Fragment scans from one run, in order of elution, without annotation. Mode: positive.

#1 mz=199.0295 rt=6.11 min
78.9972 | 4% / 97.0077 | 18% / 106.9920 | 43% / 125.0026 | 100% / 130.0079 | 2% / 148.0185 | 3%
158.0030 | 48% / 176.0135 | 31%

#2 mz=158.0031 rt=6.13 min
78.9972 | 9% / 97.0076 | 44% / 106.9919 | 43% / 120.0236 | 2% / 125.0024 | 100% / 130.0078 | 2%
148.0184 | 3% / 158.0029 | 2%

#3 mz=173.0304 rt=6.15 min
80.9927 | 1% / 97.0076 | 3% / 99.0033 | 11% / 104.0085 | 2% / 122.0192 | 64% / 132.0036 | 22%
145.0353 | 2% / 150.0142 | 100% / 173.0301 | 3%

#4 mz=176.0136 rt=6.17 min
78.9973 | 4% / 97.0077 | 27% / 106.9920 | 38% / 120.0237 | 2% / 125.0026 | 100% / 130.0079 | 3%
138.0343 | 1% / 148.0186 | 7% / 158.0031 | 24% / 166.0292 | 5% / 176.0136 | 17%

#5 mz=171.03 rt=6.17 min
78.9973 | 9% / 88.9527 | 2% / 89.0711 | 1% / 97.0078 | 73% / 102.0130 | 3% / 120.0238 | 44%
130.0081 | 57% / 143.0397 | 1% / 148.0186 | 100%

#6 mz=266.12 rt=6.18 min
156.9912 | 6% / 159.0070 | 2% / 173.0059 | 3% / 175.0016 | 100% / 176.9813 | 5% / 182.0232 | 4%
186.9778 | 7% / 193.0122 | 14% / 196.9620 | 66% / 198.0176 | 9% / 214.9726 | 67% / 222.9613 | 7%
224.9567 | 27% / 225.0900 | 4% / 242.9673 | 31% / 243.1006 | 63% / 248.1064 | 5% / 266.1163 | 57%

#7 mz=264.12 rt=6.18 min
154.9951 | 6% / 157.0110 | 2% / 158.9899 | 1% / 173.0059 | 42% / 174.9851 | 2% / 175.0016 | 2%
178.9714 | 12% / 194.9658 | 3% / 196.0221 | 1% / 222.9614 | 100% / 223.0941 | 4% / 235.9935 | 3%
240.9505 | 1% / 240.9719 | 24% / 241.1050 | 36% / 246.1108 | 4% / 254.0032 | 1% / 264.1211 | 19%

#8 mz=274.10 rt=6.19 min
140.0683 | 6% / 154.9956 | 3% / 166.9953 | 94% / 168.9749 | 13% / 173.0060 | 31% / 174.9854 | 3%
182.9902 | 100% / 190.0113 | 2% / 206.0067 | 3% / 208.9548 | 2% / 251.0892 | 82% / 269.1003 | 2%

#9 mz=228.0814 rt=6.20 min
81.0700 | 2% / 97.0076 | 2% / 99.0805 | 10% / 105.9351 | 3% / 123.9455 | 3% / 128.9508 | 6%
135.9453 | 2% / 146.9614 | 5% / 163.9404 | 16% / 177.0705 | 3% / 179.0859 | 3% / 181.9510 | 10%
186.9569 | 5% / 195.0810 | 18% / 204.9703 | 3% / 205.0654 | 28% / 223.0761 | 100% / 228.0811 | 5%

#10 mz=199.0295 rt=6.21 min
78.9972 | 4% / 97.0077 | 18% / 106.9920 | 43% / 125.0026 | 100% / 130.0079 | 2% / 148.0186 | 3%
158.0030 | 48% / 176.0135 | 31% / 188.9732 | 1%

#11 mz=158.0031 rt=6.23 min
78.9972 | 9% / 97.0076 | 44% / 106.9919 | 42% / 120.0236 | 2% / 125.0024 | 100% / 130.0078 | 2%
148.0184 | 4% / 158.0028 | 2%

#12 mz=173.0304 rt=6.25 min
80.9927 | 1% / 97.0076 | 3% / 99.0033 | 11% / 104.0085 | 2% / 122.0192 | 63% / 132.0036 | 22%
145.0353 | 2% / 150.0142 | 100% / 173.0302 | 4%

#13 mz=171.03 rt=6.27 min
78.9973 | 9% / 88.9527 | 2% / 89.0711 | 1% / 97.0077 | 74% / 102.0131 | 3% / 120.0237 | 44%
130.0080 | 57% / 143.0397 | 1% / 148.0186 | 100%

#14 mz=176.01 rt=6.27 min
78.9972 | 4% / 97.0077 | 26% / 106.9920 | 38% / 120.0237 | 2% / 125.0026 | 100% / 130.0080 | 3%
138.0341 | 1% / 148.0186 | 7% / 158.0031 | 24% / 166.0292 | 5% / 176.0136 | 16%

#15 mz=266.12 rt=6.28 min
105.0334 | 8% / 156.9908 | 6% / 175.0015 | 100% / 176.9806 | 4% / 186.9774 | 5% / 193.0120 | 14%
196.9619 | 65% / 198.0176 | 11% / 214.9725 | 67% / 222.9611 | 7% / 224.9566 | 33% / 225.0902 | 4%
226.0455 | 6% / 242.9674 | 32% / 243.0644 | 7% / 243.1005 | 60% / 248.1058 | 6% / 266.1163 | 63%

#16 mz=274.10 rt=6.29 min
140.0684 | 7% / 154.9946 | 5% / 166.9953 | 90% / 168.9749 | 13% / 173.0059 | 25% / 174.9849 | 4%
182.9903 | 100% / 190.0107 | 3% / 206.0057 | 3% / 208.9551 | 2% / 251.0892 | 81%

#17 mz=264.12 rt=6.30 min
154.9952 | 7% / 157.0108 | 3% / 158.9903 | 2% / 173.0059 | 54% / 174.9849 | 3% / 178.9713 | 12%
194.9661 | 3% / 201.0339 | 5% / 222.9613 | 100% / 223.0933 | 5% / 235.9929 | 4% / 240.9503 | 2%
240.9718 | 25% / 241.0647 | 2% / 241.1049 | 46% / 246.1098 | 6% / 254.0032 | 2% / 264.1210 | 24%

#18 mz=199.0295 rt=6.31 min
78.9972 | 4% / 97.0077 | 18% / 106.9920 | 43% / 125.0025 | 100% / 130.0079 | 2% / 148.0185 | 3%
158.0030 | 48% / 176.0135 | 31%

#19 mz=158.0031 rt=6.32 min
78.9972 | 9% / 97.0076 | 44% / 106.9919 | 43% / 120.0236 | 2% / 125.0025 | 100% / 130.0078 | 2%
148.0184 | 4% / 158.0029 | 2%

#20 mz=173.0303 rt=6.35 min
97.0076 | 2% / 99.0032 | 11% / 104.0085 | 2% / 122.0192 | 63% / 132.0035 | 22% / 145.0353 | 2%
150.0142 | 100% / 173.0301 | 3%

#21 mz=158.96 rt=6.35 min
78.9972 | 9% / 88.9686 | 4% / 90.9477 | 5% / 97.0077 | 56% / 106.9920 | 37% / 107.9504 | 3%
107.9954 | 11% / 120.0237 | 2% / 125.0026 | 100% / 125.9611 | 6% / 126.0060 | 32% / 128.9508 | 20%
130.0080 | 2% / 135.9455 | 11% / 136.0351 | 2% / 146.9614 | 19% / 148.0186 | 3% / 153.9560 | 11%

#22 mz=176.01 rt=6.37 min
78.9972 | 4% / 97.0077 | 24% / 106.9920 | 38% / 120.0237 | 2% / 125.0026 | 100% / 130.0080 | 3%
138.0342 | 1% / 148.0186 | 8% / 158.0031 | 24% / 166.0293 | 5% / 176.0136 | 16%

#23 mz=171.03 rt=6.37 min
78.9973 | 9% / 88.9527 | 2% / 89.0711 | 2% / 97.0077 | 73% / 102.0130 | 3% / 120.0237 | 42%
130.0080 | 58% / 143.0397 | 1% / 148.0186 | 100%

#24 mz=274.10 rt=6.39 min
140.0683 | 8% / 154.9949 | 4% / 166.9953 | 93% / 168.9747 | 13% / 173.0058 | 28% / 174.9850 | 2%
182.9902 | 100% / 190.0109 | 3% / 206.0066 | 3% / 208.9550 | 2% / 251.0891 | 88% / 269.1000 | 2%

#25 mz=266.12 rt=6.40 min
156.9907 | 7% / 173.0060 | 3% / 175.0016 | 100% / 176.9811 | 5% / 180.0073 | 3% / 182.0229 | 4%
186.9778 | 5% / 193.0125 | 13% / 196.9619 | 60% / 198.0175 | 11% / 214.9726 | 54% / 222.9617 | 6%
224.9569 | 28% / 225.0901 | 5% / 242.9673 | 30% / 243.1005 | 62% / 248.1055 | 9% / 266.1163 | 62%

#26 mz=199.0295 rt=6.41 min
78.9972 | 4% / 97.0077 | 18% / 106.9920 | 42% / 125.0025 | 100% / 130.0079 | 2% / 148.0185 | 3%
158.0030 | 48% / 176.0135 | 31%

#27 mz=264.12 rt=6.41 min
154.9952 | 8% / 157.0111 | 4% / 158.9903 | 2% / 173.0059 | 51% / 174.9851 | 3% / 178.9713 | 13%
192.0033 | 1% / 194.9658 | 2% / 196.0214 | 2% / 222.9613 | 100% / 223.0946 | 4% / 235.9923 | 3%
240.9517 | 1% / 240.9718 | 24% / 241.1049 | 47% / 246.1101 | 5% / 254.0035 | 2% / 264.1207 | 22%

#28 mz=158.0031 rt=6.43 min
78.9972 | 8% / 97.0076 | 43% / 106.9919 | 43% / 120.0236 | 2% / 125.0024 | 100% / 130.0078 | 2%
148.0184 | 4% / 158.0029 | 2%

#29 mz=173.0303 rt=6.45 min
80.9927 | 1% / 97.0076 | 2% / 99.0032 | 11% / 104.0085 | 2% / 122.0192 | 63% / 132.0036 | 22%
145.0353 | 2% / 150.0142 | 100% / 173.0302 | 3%

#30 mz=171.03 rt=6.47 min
78.9972 | 8% / 88.9527 | 2% / 89.0711 | 2% / 97.0077 | 68% / 102.0130 | 3% / 120.0237 | 43%
130.0080 | 55% / 143.0396 | 1% / 148.0186 | 100%

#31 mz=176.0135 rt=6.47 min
78.9972 | 4% / 97.0077 | 26% / 106.9920 | 37% / 120.0237 | 2% / 125.0026 | 100% / 130.0080 | 3%
138.0341 | 1% / 148.0186 | 7% / 158.0030 | 23% / 166.0292 | 5% / 176.0135 | 16%

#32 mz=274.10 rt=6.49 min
134.0966 | 2% / 140.0683 | 7% / 154.9954 | 5% / 160.1125 | 2% / 162.0916 | 3% / 166.9953 | 94%
168.9747 | 14% / 173.0059 | 28% / 174.9851 | 2% / 182.9902 | 100% / 190.0117 | 2% / 206.0059 | 3%
208.9549 | 2% / 214.1609 | 1% / 251.0891 | 82%

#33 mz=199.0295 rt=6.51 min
78.9972 | 4% / 97.0077 | 19% / 106.9920 | 42% / 125.0025 | 100% / 130.0081 | 2% / 148.0185 | 4%
158.0030 | 47% / 176.0135 | 31%

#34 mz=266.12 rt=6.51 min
156.9912 | 7% / 173.0055 | 4% / 175.0016 | 100% / 176.9809 | 6% / 182.0219 | 4% / 186.9772 | 5%
193.0122 | 14% / 196.9619 | 52% / 198.0174 | 12% / 214.9725 | 54% / 222.9612 | 5% / 224.9566 | 24%
225.0908 | 5% / 237.9884 | 3% / 242.9675 | 25% / 243.1006 | 63% / 248.1054 | 7% / 266.1164 | 58%

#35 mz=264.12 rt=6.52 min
154.9955 | 8% / 157.0111 | 2% / 158.9903 | 2% / 173.0059 | 60% / 174.9856 | 2% / 178.9714 | 12%
180.0264 | 1% / 194.9664 | 2% / 196.0215 | 2% / 222.9613 | 100% / 223.0937 | 5% / 235.9932 | 3%
240.9512 | 2% / 240.9719 | 26% / 241.1049 | 51% / 246.1105 | 6% / 254.0035 | 2% / 264.1208 | 24%

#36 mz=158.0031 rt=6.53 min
78.9972 | 8% / 97.0076 | 43% / 106.9919 | 42% / 120.0236 | 2% / 125.0024 | 100% / 130.0078 | 2%
148.0184 | 4% / 158.0029 | 2%

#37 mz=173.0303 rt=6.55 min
97.0077 | 3% / 99.0033 | 11% / 104.0085 | 2% / 122.0192 | 63% / 132.0036 | 22% / 145.0354 | 2%
150.0142 | 100% / 173.0302 | 4%

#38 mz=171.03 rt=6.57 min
78.9972 | 8% / 85.0650 | 1% / 88.9527 | 2% / 89.0711 | 2% / 97.0077 | 74% / 102.0130 | 3%
120.0237 | 44% / 130.0081 | 57% / 143.0395 | 1% / 148.0186 | 100%

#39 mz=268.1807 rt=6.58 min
94.0653 | 2% / 120.0810 | 1% / 122.0965 | 19% / 130.0653 | 23% / 147.0918 | 5% / 158.0970 | 1%
176.9983 | 1% / 238.2176 | 1% / 251.1544 | 3% / 268.1809 | 100%

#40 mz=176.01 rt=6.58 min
78.9972 | 4% / 97.0077 | 25% / 106.9920 | 37% / 120.0237 | 2% / 125.0026 | 100% / 130.0080 | 3%
138.0341 | 1% / 148.0186 | 7% / 158.0031 | 24% / 166.0292 | 5% / 176.0136 | 17%

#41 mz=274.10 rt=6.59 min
140.0683 | 8% / 154.9952 | 4% / 158.1176 | 3% / 166.9953 | 92% / 168.9748 | 13% / 173.0059 | 27%
174.9851 | 2% / 182.9902 | 100% / 190.0108 | 3% / 201.0011 | 2% / 206.0057 | 3% / 208.9556 | 1%
251.0891 | 89% / 269.0994 | 2%

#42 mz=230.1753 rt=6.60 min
81.0700 | 5% / 83.0857 | 5% / 93.0701 | 5% / 95.0857 | 3% / 97.0647 | 4% / 107.0855 | 4%
121.1014 | 4% / 149.1327 | 19% / 159.1173 | 3% / 166.1593 | 23% / 167.1438 | 7% / 177.1272 | 3%
184.1700 | 6% / 188.9733 | 7% / 194.1537 | 4% / 206.9832 | 5% / 211.9891 | 3% / 212.1648 | 100%

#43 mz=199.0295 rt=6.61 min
78.9972 | 4% / 97.0076 | 18% / 106.9919 | 43% / 125.0025 | 100% / 130.0078 | 2% / 148.0185 | 4%
158.0029 | 48% / 176.0134 | 32%

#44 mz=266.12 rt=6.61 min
143.1069 | 2% / 156.9908 | 5% / 173.0058 | 3% / 175.0015 | 100% / 176.9808 | 5% / 182.0224 | 4%
186.9778 | 4% / 193.0119 | 14% / 196.9618 | 50% / 198.0175 | 11% / 214.9725 | 49% / 222.9614 | 4%
224.9567 | 20% / 225.0896 | 4% / 242.9673 | 24% / 243.1004 | 60% / 248.1054 | 6% / 266.1162 | 57%

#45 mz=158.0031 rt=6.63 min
78.9972 | 8% / 97.0076 | 43% / 106.9919 | 42% / 120.0236 | 2% / 125.0024 | 100% / 130.0078 | 2%
148.0184 | 4% / 158.0029 | 2%

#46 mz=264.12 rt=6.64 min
154.9952 | 10% / 157.0109 | 3% / 158.9901 | 2% / 173.0059 | 68% / 174.9851 | 3% / 178.9714 | 12%
180.0272 | 2% / 194.9663 | 3% / 196.0220 | 2% / 222.9614 | 100% / 223.0942 | 6% / 235.9928 | 3%
240.9516 | 1% / 240.9719 | 23% / 241.1050 | 55% / 246.1099 | 6% / 254.0031 | 1% / 264.1208 | 27%

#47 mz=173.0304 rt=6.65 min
97.0077 | 3% / 99.0033 | 11% / 104.0085 | 2% / 122.0192 | 63% / 132.0036 | 22% / 145.0353 | 2%
150.0142 | 100% / 173.0302 | 4%

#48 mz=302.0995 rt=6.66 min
166.9952 | 3% / 173.0056 | 3% / 176.9799 | 3% / 182.9903 | 59% / 184.9696 | 3% / 194.9903 | 58%
218.0057 | 1% / 240.9639 | 2% / 250.9475 | 1% / 261.0738 | 3% / 279.0838 | 100% / 296.9532 | 3%
302.0998 | 3%

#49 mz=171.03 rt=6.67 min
78.9972 | 9% / 88.9527 | 2% / 89.0710 | 2% / 97.0077 | 72% / 102.0130 | 3% / 120.0237 | 44%
130.0080 | 56% / 143.0397 | 1% / 148.0186 | 100%

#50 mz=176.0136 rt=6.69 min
78.9972 | 4% / 97.0077 | 26% / 106.9920 | 38% / 120.0237 | 2% / 125.0026 | 100% / 130.0080 | 3%
138.0341 | 1% / 148.0186 | 7% / 158.0030 | 23% / 166.0292 | 5% / 176.0135 | 16%

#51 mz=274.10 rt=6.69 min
140.0686 | 6% / 154.9952 | 4% / 166.9953 | 91% / 168.9747 | 12% / 173.0059 | 28% / 174.9851 | 3%
182.9902 | 100% / 190.0112 | 3% / 206.0064 | 3% / 208.9559 | 1% / 251.0891 | 76% / 269.0994 | 2%

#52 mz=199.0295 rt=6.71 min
78.9972 | 4% / 97.0077 | 19% / 106.9920 | 42% / 125.0025 | 100% / 130.0079 | 2% / 148.0185 | 4%
158.0030 | 49% / 176.0135 | 31%

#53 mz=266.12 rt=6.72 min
156.9908 | 6% / 173.0064 | 3% / 175.0016 | 100% / 176.9812 | 5% / 180.0071 | 2% / 182.0233 | 3%
186.9778 | 3% / 193.0122 | 14% / 196.9618 | 47% / 198.0175 | 11% / 214.9726 | 46% / 222.9607 | 4%
224.9568 | 21% / 225.0903 | 4% / 242.9676 | 20% / 243.1005 | 62% / 248.1060 | 6% / 266.1162 | 56%

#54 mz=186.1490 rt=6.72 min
79.0212 | 3% / 79.0544 | 3% / 81.0701 | 100% / 83.0858 | 5% / 85.0650 | 33% / 91.0543 | 11%
93.0367 | 5% / 93.0700 | 3% / 95.0857 | 4% / 105.0699 | 4% / 107.0857 | 8% / 109.1013 | 15%
123.1169 | 36% / 133.1013 | 32% / 151.1120 | 21% / 163.1151 | 9% / 169.1225 | 12% / 186.1490 | 7%

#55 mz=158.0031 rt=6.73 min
78.9972 | 9% / 97.0076 | 44% / 106.9919 | 42% / 120.0236 | 2% / 125.0025 | 100% / 130.0078 | 2%
148.0185 | 4% / 158.0029 | 2%

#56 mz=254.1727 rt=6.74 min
84.9598 | 11% / 102.9704 | 3% / 153.0961 | 1% / 172.0963 | 2% / 188.9737 | 2% / 192.0009 | 1%
194.9665 | 3% / 212.9470 | 12% / 213.1463 | 27% / 222.1461 | 1% / 225.9158 | 1% / 230.9576 | 15%
235.9931 | 6% / 236.0414 | 1% / 254.1728 | 100%

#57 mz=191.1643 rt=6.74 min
80.9455 | 1% / 99.0033 | 1% / 105.9632 | 9% / 116.9663 | 14% / 117.0912 | 9% / 122.0192 | 15%
132.0040 | 6% / 138.0348 | 7% / 139.9823 | 20% / 140.0299 | 100% / 148.0185 | 4% / 149.9409 | 1%
149.9529 | 1% / 150.0144 | 50% / 163.0465 | 1% / 166.0292 | 8% / 167.9773 | 30% / 168.0250 | 97%

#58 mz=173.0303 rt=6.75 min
80.9927 | 1% / 97.0076 | 3% / 99.0032 | 11% / 104.0085 | 2% / 122.0192 | 65% / 132.0036 | 22%
145.0353 | 2% / 150.0142 | 100% / 173.0301 | 4%

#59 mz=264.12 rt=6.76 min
154.9951 | 9% / 157.0111 | 4% / 158.9901 | 3% / 173.0058 | 78% / 174.9858 | 4% / 178.9713 | 13%
180.0269 | 2% / 194.9662 | 3% / 196.0217 | 3% / 222.9613 | 100% / 223.0939 | 7% / 235.9921 | 3%
240.9503 | 2% / 240.9718 | 24% / 241.1049 | 70% / 246.1101 | 7% / 254.0037 | 2% / 264.1207 | 34%

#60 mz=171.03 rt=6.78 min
78.9973 | 8% / 88.9527 | 2% / 89.0711 | 2% / 97.0077 | 70% / 102.0131 | 3% / 120.0237 | 42%
130.0081 | 57% / 143.0397 | 1% / 148.0186 | 100%

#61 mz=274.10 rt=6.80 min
140.0683 | 5% / 154.9953 | 4% / 164.9795 | 1% / 166.9954 | 95% / 168.9747 | 13% / 173.0059 | 29%
174.9858 | 3% / 182.9903 | 100% / 190.0114 | 3% / 201.0004 | 1% / 206.0062 | 3% / 223.0589 | 1%
233.0778 | 2% / 251.0893 | 81% / 269.0981 | 1%

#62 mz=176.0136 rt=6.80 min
78.9972 | 4% / 97.0077 | 25% / 106.9920 | 38% / 120.0237 | 1% / 125.0026 | 100% / 130.0080 | 3%
138.0341 | 1% / 148.0186 | 8% / 158.0031 | 24% / 166.0292 | 6% / 176.0136 | 17%

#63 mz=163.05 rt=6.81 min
80.9453 | 1% / 97.0077 | 2% / 116.9664 | 7% / 122.0193 | 9% / 138.0343 | 8% / 139.9823 | 12%
140.0299 | 100% / 145.0651 | 1% / 163.0460 | 58%

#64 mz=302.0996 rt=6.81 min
140.0683 | 2% / 166.9959 | 3% / 173.0061 | 2% / 176.9800 | 4% / 182.9903 | 65% / 184.9698 | 3%
194.9903 | 53% / 217.1020 | 3% / 218.0068 | 1% / 240.9631 | 2% / 261.0706 | 2% / 261.0959 | 4%
279.0837 | 100% / 296.9530 | 4% / 302.0973 | 3%

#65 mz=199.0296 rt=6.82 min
78.9972 | 4% / 97.0077 | 18% / 106.9920 | 43% / 125.0026 | 100% / 130.0079 | 2% / 148.0186 | 4%
158.0030 | 49% / 176.0135 | 31%

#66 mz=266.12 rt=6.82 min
156.9908 | 6% / 173.0064 | 3% / 175.0016 | 100% / 176.9808 | 5% / 180.0070 | 2% / 182.0228 | 4%
186.9778 | 3% / 193.0123 | 15% / 196.9619 | 44% / 198.0176 | 11% / 214.9726 | 43% / 222.9612 | 5%
224.9567 | 23% / 225.0899 | 3% / 242.9674 | 21% / 243.1004 | 64% / 248.1056 | 8% / 266.1164 | 59%

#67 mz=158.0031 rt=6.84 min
78.9972 | 8% / 97.0076 | 43% / 106.9919 | 42% / 120.0236 | 2% / 125.0024 | 100% / 130.0078 | 2%
148.0184 | 4% / 158.0029 | 2%

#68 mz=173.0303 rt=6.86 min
80.9927 | 1% / 97.0077 | 3% / 99.0033 | 11% / 104.0085 | 2% / 122.0192 | 64% / 132.0036 | 22%
145.0354 | 2% / 150.0142 | 100% / 173.0302 | 4%

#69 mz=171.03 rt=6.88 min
78.9973 | 9% / 88.9528 | 2% / 89.0711 | 2% / 97.0077 | 73% / 102.0132 | 3% / 120.0237 | 44%
130.0081 | 56% / 143.0396 | 1% / 148.0186 | 100%

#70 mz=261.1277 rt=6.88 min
78.9973 | 2% / 97.0078 | 11% / 106.9921 | 4% / 125.0027 | 11% / 137.0390 | 3% / 147.0234 | 36%
163.0180 | 2% / 165.0341 | 100% / 179.0497 | 3% / 188.0502 | 3% / 205.0654 | 6% / 221.0969 | 9%
223.0761 | 4% / 261.1281 | 11%

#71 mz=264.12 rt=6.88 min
154.9953 | 12% / 157.0111 | 4% / 158.9904 | 3% / 173.0059 | 77% / 174.9851 | 3% / 178.9714 | 13%
180.0266 | 2% / 194.9666 | 3% / 196.0214 | 3% / 222.9614 | 100% / 223.0948 | 6% / 235.9924 | 4%
240.9503 | 2% / 240.9718 | 24% / 241.1049 | 71% / 246.1107 | 8% / 254.0035 | 3% / 264.1208 | 34%

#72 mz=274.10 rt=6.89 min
137.0391 | 2% / 140.0681 | 4% / 154.9951 | 4% / 166.9954 | 95% / 168.9748 | 13% / 173.0059 | 28%
174.9852 | 3% / 182.9902 | 100% / 190.0115 | 3% / 201.0004 | 2% / 206.0051 | 3% / 208.9554 | 1%
251.0892 | 84% / 269.0986 | 1%

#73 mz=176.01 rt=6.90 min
78.9972 | 4% / 97.0077 | 25% / 106.9920 | 36% / 120.0237 | 2% / 125.0026 | 100% / 130.0080 | 3%
133.0698 | 3% / 138.0343 | 1% / 148.0186 | 8% / 158.0031 | 23% / 166.0293 | 6% / 176.0136 | 16%

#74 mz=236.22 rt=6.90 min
84.9599 | 18% / 102.9703 | 4% / 120.9808 | 2% / 150.9767 | 1% / 156.9869 | 1% / 166.9715 | 5%
168.9748 | 1% / 184.9682 | 2% / 184.9836 | 2% / 192.0029 | 2% / 194.9663 | 100% / 212.9473 | 10%
212.9642 | 5% / 212.9779 | 4% / 230.9572 | 16%

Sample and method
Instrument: Q-Exactive
Run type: blank
Project: Pseudonitzschia Metabolomes
Repository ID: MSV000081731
